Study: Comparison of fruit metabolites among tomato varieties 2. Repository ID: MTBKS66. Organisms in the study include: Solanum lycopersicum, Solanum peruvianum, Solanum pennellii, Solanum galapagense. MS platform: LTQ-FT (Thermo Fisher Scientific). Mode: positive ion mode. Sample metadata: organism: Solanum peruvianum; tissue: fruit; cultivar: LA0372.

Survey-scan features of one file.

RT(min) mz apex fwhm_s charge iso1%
28.32 273.076 6.9e4 9 - -
28.32 478.337 5.4e4 8 - -
28.38 382.029 1.5e4 63 - -
28.38 143.118 1.0e4 71 - -
28.38 266.229 3.6e3 20 - -
28.41 269.810 9.4e3 22 - -
28.41 215.848 9.4e3 24 - -
28.41 612.207 7.1e3 31 - -
28.41 380.036 6.3e3 12 - -
28.41 142.099 3.5e3 11 - -
28.44 359.744 1.0e4 24 - -
28.48 377.041 5.9e4 34 - -
28.48 308.000 1.5e4 128 - -
28.48 381.029 4.6e3 24 - -
28.58 541.615 7.9e3 16 - -
28.62 235.176 8.8e3 86 - -
28.65 610.273 2.4e4 270 - -
28.72 379.031 4.5e3 16 - -
28.75 382.029 1.4e4 34 - -
28.79 539.619 1.3e4 38 - -
28.79 610.294 7.7e3 73 - -
28.82 546.278 9.6e3 81 - -
28.85 235.176 6.8e3 18 - -
28.89 249.206 3.2e4 34 - -
28.89 266.232 3.1e4 48 - -
28.92 142.097 4.3e4 34 - -
28.92 625.253 3.1e4 8 - -
28.92 812.419 1.3e4 16 - -
28.92 551.351 9.6e3 61 - -
28.92 324.207 9.5e3 69 - -
28.92 391.284 8.5e3 48 - -
28.95 541.280 3.0e4 28 - -
28.95 309.997 1.5e4 151 - -
29.02 266.232 3.0e4 8 - -
29.05 1495.777 9.3e3 14 - -
29.05 469.346 3.9e3 20 - -
29.09 1125.684 9.5e3 38 - -
29.09 378.020 3.6e3 22 - -
29.12 244.190 4.9e4 8 - -
29.12 266.232 3.2e4 22 - -
29.15 378.046 5.1e3 26 - -
29.19 609.290 2.0e4 10 - -
29.19 198.185 1.2e4 24 - -
29.19 379.031 3.9e3 10 - -
29.22 207.159 9.9e3 40 - -
29.22 541.615 9.7e3 24 - -
29.25 249.206 3.2e4 26 - -
29.25 271.188 5.3e3 14 - -
29.28 1123.638 4.1e3 18 - -
29.31 195.088 8.5e3 10 - -
29.35 380.036 8.1e3 55 - -
29.38 1118.685 8.9e3 14 - -
29.38 142.098 5.4e3 14 - -
29.45 199.029 1.0e4 14 - -
29.45 1086.357 9.5e3 21 - -
29.55 236.184 5.5e4 41 - -
29.55 470.356 9.8e3 33 - -
29.58 142.097 4.1e4 33 - -
29.61 224.186 1.3e4 39 - -
29.64 469.353 3.0e4 252 - -
29.64 540.955 4.4e3 39 - -
29.67 343.053 2.6e4 9 - -
29.73 198.185 1.1e4 52 - -
29.73 1101.661 7.8e3 14 - -
29.77 249.206 2.7e4 10 - -
29.77 391.284 1.0e4 10 - -
29.77 294.264 9.4e3 45 - -
29.80 266.232 3.3e4 27 - -
29.80 1120.725 6.5e3 26 - -
29.84 142.097 4.2e4 34 - -
29.84 607.264 1.4e4 88 - -
29.84 612.207 8.2e3 34 - -
29.90 1322.082 6.6e3 14 - -
30.00 309.998 1.3e4 16 - -
30.00 359.751 9.6e3 28 - -
30.00 812.417 9.1e3 50 - -
30.00 1118.682 6.6e3 22 - -
30.06 266.232 3.2e4 28 - -
30.06 541.614 8.7e3 31 - -
30.06 359.741 7.5e3 32 - -
30.10 551.853 8.1e3 16 - -
30.10 377.035 6.0e3 22 - -
30.13 143.118 1.2e4 85 - -
30.17 381.035 2.3e4 69 - -
30.17 539.612 1.0e4 16 - -
30.17 1123.641 6.7e3 14 - -
30.20 382.029 1.4e4 78 - -
30.20 359.746 9.1e3 16 - -
30.20 625.275 5.0e3 10 - -
30.23 609.290 2.2e4 30 - -
30.30 308.000 1.5e4 77 - -
30.36 142.097 3.9e4 15 - -
30.36 1125.684 1.1e4 11 - -
30.36 207.159 6.8e3 15 - -
30.39 309.998 1.4e4 113 - -
30.39 609.298 8.3e3 99 - -
30.39 469.347 7.1e3 24 - -
30.39 819.414 7.1e3 11 - -
30.39 1123.639 6.1e3 8 - -
30.39 380.041 5.8e3 95 - -
30.42 249.206 3.0e4 14 - -
30.42 1120.727 8.8e3 40 - -
30.42 378.045 7.5e3 55 - -
30.46 810.878 1.1e4 79 - -
30.46 269.809 8.7e3 25 - -
30.49 199.029 5.7e3 57 - -
30.52 546.278 8.3e3 59 - -
30.56 142.097 3.7e4 16 - -
30.56 266.232 3.4e4 26 - -
30.56 215.850 7.6e3 15 - -
30.59 198.185 1.1e4 46 - -
30.59 235.176 7.0e3 39 - -
30.63 607.264 1.4e4 29 - -
30.67 142.097 3.9e4 14 - -
30.67 541.615 9.9e3 16 - -
30.73 311.995 5.0e3 26 - -
30.80 249.206 2.7e4 19 - -
30.80 224.186 1.2e4 78 - -
30.80 834.407 6.1e3 12 - -
30.83 343.295 2.4e4 10 - -
30.83 377.045 5.2e3 18 - -
30.87 266.232 3.0e4 10 - -
30.87 239.212 1.4e4 195 - -
30.91 609.290 2.4e4 37 - -
30.91 379.030 3.9e3 14 - -
30.94 1101.661 8.7e3 67 - -
30.97 359.748 9.9e3 27 - -
31.01 381.035 1.9e4 21 - -
31.04 142.097 3.7e4 40 - -
31.04 541.281 2.5e4 128 - -
31.04 143.060 5.9e3 32 - -
31.08 1118.684 5.8e3 29 - -
31.11 142.097 3.6e4 6 - -
31.11 269.812 8.9e3 56 - -
31.11 236.178 4.2e3 38 - -
31.14 810.880 1.1e4 21 - -
31.14 236.114 6.0e3 13 - -
31.18 787.410 9.4e3 26 - -
31.18 207.159 8.9e3 13 - -
31.22 236.184 5.1e4 7 - -
31.22 769.399 2.4e4 32 1 43
31.22 540.603 1.2e4 19 - -
31.22 541.615 9.5e3 70 - -
31.22 235.176 8.0e3 11 - -
31.29 469.353 3.3e4 120 - -
31.29 308.000 1.4e4 23 - -
31.29 612.207 7.6e3 40 - -
31.29 822.446 7.3e3 18 - -
31.36 266.232 3.0e4 44 - -
31.36 812.419 9.4e3 22 - -
31.39 143.118 9.8e3 25 - -
31.39 811.436 3.7e3 19 - -
31.48 324.207 1.1e4 52 - -
31.48 294.264 7.8e3 29 - -
31.51 298.274 1.6e4 7 - -
31.51 611.299 5.7e3 17 - -
31.63 541.281 3.0e4 31 - -
31.63 377.034 5.8e3 8 - -
31.67 266.232 2.8e4 10 - -
31.70 539.626 9.5e3 33 - -
31.70 811.377 6.4e3 42 - -
31.74 143.118 9.8e3 14 - -
31.77 142.097 3.7e4 22 - -
31.77 359.750 9.5e3 51 - -
31.77 380.042 5.1e3 33 - -
31.77 379.031 4.5e3 31 - -
31.81 236.183 5.6e4 13 - -
31.81 470.357 9.3e3 15 - -
31.84 376.041 2.5e4 68 - -
31.84 249.206 2.5e4 10 - -
31.84 810.876 9.6e3 56 - -
31.84 235.176 9.1e3 14 - -
31.84 359.744 8.7e3 33 - -
31.84 625.275 6.9e3 28 - -
31.84 378.045 6.2e3 51 - -
31.94 611.273 4.5e3 14 - -
31.98 142.097 3.5e4 54 - -
31.98 541.615 1.3e4 31 - -
31.98 207.159 7.9e3 54 - -
32.01 381.035 2.3e4 139 - -
32.01 236.114 4.9e3 10 - -
32.04 249.206 2.9e4 19 - -
32.04 239.212 1.1e4 41 - -
32.11 266.232 3.0e4 83 - -
32.15 309.998 1.4e4 114 - -
32.15 810.935 8.1e3 29 - -
32.22 469.353 3.5e4 89 - -
32.25 223.415 6.2e3 23 - -
32.25 553.261 6.0e3 14 - -
32.25 377.046 5.4e3 25 - -
32.25 324.207 5.3e3 35 - -
32.29 625.275 7.2e3 10 - -
32.29 541.272 5.2e3 27 - -
32.32 1118.684 7.6e3 49 - -
32.35 1124.637 7.3e3 17 - -
32.35 1102.667 6.0e3 10 - -
32.39 236.184 6.0e4 25 - -
32.39 810.378 1.4e4 229 - -
32.39 540.603 1.2e4 54 - -
32.42 308.000 1.7e4 87 - -
32.46 143.118 8.5e3 19 - -
32.53 539.606 8.9e3 14 - -
32.56 249.206 2.6e4 21 - -
32.56 551.351 1.0e4 23 - -
32.56 611.277 5.5e3 12 - -
32.60 541.274 8.0e3 14 - -
32.63 224.185 1.1e4 22 - -
32.63 236.114 7.0e3 10 - -
32.66 553.261 6.5e3 18 - -
32.66 379.043 3.8e3 17 - -
32.70 235.178 3.3e4 8 - -
32.73 142.097 3.1e4 26 - -
32.77 198.185 1.2e4 79 - -
32.77 540.933 6.6e3 16 - -
32.80 207.159 9.6e3 37 - -
32.80 1120.726 8.2e3 87 - -
32.83 249.206 3.1e4 31 - -
32.83 470.357 1.0e4 81 - -
32.87 376.041 2.3e4 14 1 23
32.87 359.750 9.6e3 28 - -
32.90 382.029 1.5e4 166 - -
32.90 545.943 1.4e4 30 - -
32.90 143.118 1.1e4 94 - -
32.90 228.194 9.5e3 14 - -
32.90 819.413 6.1e3 30 - -
32.93 379.038 6.6e4 429 - -
32.93 1123.639 9.7e3 29 - -
32.93 391.284 7.4e3 40 - -
32.93 811.378 6.7e3 46 - -
32.93 1119.685 4.5e3 14 - -
32.96 625.275 7.7e3 98 - -
32.99 239.212 1.0e4 24 - -
33.03 812.416 9.7e3 62 - -
33.03 1101.660 8.4e3 89 - -
33.06 551.853 7.1e3 25 - -
33.12 269.809 7.9e3 26 - -
33.16 546.278 9.0e3 81 - -
33.19 810.432 1.1e4 87 - -
33.19 267.236 4.1e3 10 - -
33.22 391.284 8.7e3 10 - -
33.25 539.620 1.2e4 50 - -
33.29 382.029 1.2e4 16 - -
33.29 1495.775 9.7e3 36 - -
33.29 236.177 4.3e3 18 - -
33.29 609.240 4.0e3 20 - -
33.32 379.038 6.4e4 38 - -
33.32 142.097 3.1e4 36 - -
33.32 376.043 2.8e4 8 - -
33.32 810.878 1.2e4 64 - -
33.43 607.264 2.2e4 76 - -
33.43 359.743 8.5e3 26 - -
33.49 249.206 4.8e4 11 - -
33.49 541.281 3.3e4 134 - -
33.49 300.290 2.8e4 8 - -
33.55 1102.662 7.6e3 23 - -
33.55 540.955 7.3e3 51 - -
33.55 379.043 6.4e3 46 - -
33.59 235.182 2.7e4 16 - -
33.59 551.853 8.3e3 28 - -
33.59 179.874 7.7e3 20 - -
33.59 811.438 4.9e3 18 - -
33.62 546.277 7.8e3 16 - -
33.65 249.206 6.9e4 10 - -
33.68 381.035 2.6e4 97 - -
33.68 269.811 1.2e4 42 - -
33.78 377.041 6.0e4 10 - -
33.78 469.354 3.2e4 10 1 32
33.82 382.029 1.3e4 68 - -
33.82 810.934 9.6e3 66 - -
33.85 540.620 4.7e3 14 - -
33.88 224.186 1.1e4 55 - -
33.88 610.211 6.2e3 41 - -
33.92 376.042 2.5e4 36 - -
33.95 239.212 1.1e4 63 - -
33.95 266.229 1.1e4 13 - -
33.98 267.236 3.9e4 7 - -
33.98 271.188 3.9e4 7 - -
33.98 142.097 3.0e4 27 - -
33.98 610.294 1.1e4 78 - -
34.01 250.209 3.6e4 9 - -
34.01 249.204 2.5e4 17 - -
34.01 1103.700 1.6e4 68 - -
34.01 810.881 1.0e4 21 - -
34.01 378.042 9.6e3 128 - -
34.01 311.995 6.6e3 25 - -
34.04 432.238 1.8e4 16 - -
34.04 425.136 1.3e4 11 - -
34.04 540.604 1.3e4 9 - -
34.04 387.185 8.6e3 15 - -
34.04 764.191 6.7e3 15 - -
34.07 762.211 5.8e4 14 1 34
34.07 621.353 1.7e4 9 - -
34.07 812.420 8.8e3 46 - -
34.07 540.595 4.8e3 15 - -
34.10 271.188 6.7e4 18 - -
34.10 995.454 6.2e4 14 1 56
34.10 294.264 5.7e4 15 - -
34.10 280.248 3.5e4 23 - -
34.10 811.308 3.3e4 14 1 45
34.10 285.133 2.3e4 11 - -
34.10 404.203 1.7e4 16 - -
34.10 652.405 1.6e4 9 - -
34.10 336.274 1.3e4 18 - -
34.10 766.204 1.2e4 14 - -
34.10 474.249 1.2e4 9 - -
34.10 541.613 1.1e4 16 - -
34.10 378.045 7.4e3 22 - -
34.10 1123.639 7.3e3 13 1 74
34.10 609.241 6.0e3 28 - -
34.13 236.184 5.0e4 7 - -
34.13 545.944 9.4e3 34 - -
34.16 287.162 2.0e4 20 - -
34.16 266.236 9.7e3 18 - -
34.16 418.222 8.2e3 14 - -
34.16 541.272 7.2e3 14 - -
34.19 272.191 1.0e4 17 - -
34.19 379.053 4.5e3 12 - -
34.22 783.572 1.4e4 17 - -
34.25 207.159 7.0e3 8 - -
34.28 810.880 8.5e3 8 - -
34.28 249.197 4.9e3 16 - -
34.31 266.229 1.2e4 15 - -
34.31 609.298 9.8e3 116 - -
34.31 143.118 7.7e3 7 - -
34.33 142.097 2.6e4 17 - -
34.33 308.001 1.6e4 32 - -
34.36 376.042 2.3e4 21 - -
34.36 254.092 2.1e4 9 - -
34.42 380.027 1.9e4 14 - -
34.42 610.294 1.4e4 17 - -
34.42 253.095 1.1e4 19 - -
34.45 236.184 6.2e4 22 - -
34.45 253.078 3.0e4 9 - -
34.45 776.215 2.2e4 9 - -
34.51 469.353 3.2e4 12 - -
34.56 249.206 5.4e4 9 - -
34.56 253.101 1.1e4 9 - -
34.59 266.232 6.8e4 7 - -
34.62 142.097 2.7e4 14 - -
34.62 309.998 1.9e4 57 - -
34.65 249.206 5.7e4 16 1 13
34.65 294.264 1.6e4 12 - -
34.65 143.118 9.1e3 9 - -
34.68 665.353 2.7e4 12 - -
34.68 271.188 1.4e4 14 - -
34.71 280.248 1.3e4 10 - -
34.74 476.277 2.0e4 9 - -
34.74 607.265 2.0e4 199 - -
34.79 266.233 6.7e4 12 1 17
34.79 1101.661 1.1e4 53 - -
34.82 541.614 1.2e4 10 - -
34.85 376.042 3.0e4 27 - -
34.85 142.097 2.5e4 28 - -
34.85 143.118 7.8e3 24 - -
34.85 207.159 6.2e3 22 - -
34.88 271.188 1.3e4 32 - -
34.88 1120.729 9.7e3 18 - -
34.91 540.604 1.5e4 39 - -
34.91 810.935 1.0e4 103 - -
34.95 541.615 1.1e4 9 - -
34.95 609.241 5.3e3 30 - -
34.98 236.177 4.3e3 46 - -
35.01 239.212 8.8e3 25 - -
35.04 266.233 5.1e4 8 1 19
35.04 198.185 1.0e4 26 - -
35.04 545.944 9.5e3 40 - -
35.04 540.620 5.5e3 13 - -
35.07 540.939 1.4e4 19 - -
35.07 810.432 1.3e4 79 - -
35.10 294.264 1.2e4 67 - -
35.10 545.943 1.0e4 31 - -
35.10 280.248 8.6e3 31 - -
35.14 551.853 7.4e3 15 - -
35.17 236.184 6.3e4 39 - -
35.17 381.035 2.2e4 29 - -
35.17 382.029 1.2e4 24 - -
35.17 359.748 1.1e4 66 - -
35.20 308.001 1.5e4 34 - -
35.20 269.812 9.5e3 17 - -
35.23 249.206 5.0e4 27 1 19
35.23 309.998 1.8e4 21 - -
35.26 359.742 1.0e4 25 - -
35.26 811.382 6.0e3 21 - -
35.26 782.548 5.1e3 11 - -
35.29 382.029 9.6e3 10 - -
35.33 143.118 9.0e3 21 - -
35.36 142.097 2.6e4 17 - -
35.42 308.000 1.7e4 8 - -
35.42 382.029 1.4e4 27 - -
35.42 1124.644 6.8e3 52 - -
35.42 207.159 5.8e3 14 - -
35.46 469.354 3.7e4 57 1 36
35.46 546.278 1.2e4 25 - -
35.46 610.294 1.1e4 84 - -
35.46 741.526 7.8e3 15 - -
35.49 810.880 1.1e4 50 - -
35.52 377.042 5.6e4 14 - -
35.52 271.188 9.0e3 23 - -
35.52 540.620 5.6e3 16 - -
35.55 224.186 1.1e4 48 - -
